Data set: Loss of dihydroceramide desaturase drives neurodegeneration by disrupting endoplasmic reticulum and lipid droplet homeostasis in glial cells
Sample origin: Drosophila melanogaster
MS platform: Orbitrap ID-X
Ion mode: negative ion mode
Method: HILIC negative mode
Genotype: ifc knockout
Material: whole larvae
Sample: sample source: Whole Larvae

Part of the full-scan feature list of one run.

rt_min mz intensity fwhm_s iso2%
3.11 132.868 6.1e4 8 -
3.11 141.021 4.8e4 3 -
3.14 130.041 1.9e4 4 -
3.15 88.040 4.3e4 5 -
3.16 97.041 5.9e4 2 -
3.18 91.030 3.7e4 4 -
3.19 92.025 5.0e4 26 -
3.19 88.040 4.3e4 3 -
3.19 157.052 2.6e4 6 -
3.19 196.065 2.1e4 15 -
3.20 141.021 5.3e4 4 -
3.20 76.970 4.8e4 8 -
3.23 91.022 5.5e4 2 -
3.23 168.034 4.8e4 13 -
3.23 315.108 1.8e4 10 -
3.23 330.919 1.6e4 36 -
3.23 341.064 1.6e4 16 -
3.23 351.085 1.3e4 10 -
3.24 132.868 6.2e4 8 -
3.24 119.025 5.0e4 9 -
3.25 83.025 8.2e4 4 -
3.25 88.040 4.0e4 2 -
3.25 136.863 1.8e4 63 -
3.26 196.065 1.8e4 4 -
3.27 143.108 6.3e4 43 -
3.27 134.865 3.7e4 80 -
3.27 115.076 3.3e4 34 -
3.27 96.960 1.3e4 21 -
3.27 91.022 5.3e4 4 -
3.27 157.052 3.0e4 5 -
3.28 141.021 5.4e4 12 -
3.28 130.041 2.1e4 9 -
3.29 96.970 1.4e5 4 -
3.29 91.030 3.9e4 6 -
3.30 83.025 8.9e4 6 -
3.30 108.020 4.1e4 6 -
3.31 178.051 1.5e5 5 -
3.31 165.075 1.1e5 4 -
3.32 97.041 7.2e4 4 -
3.32 129.019 6.5e4 8 -
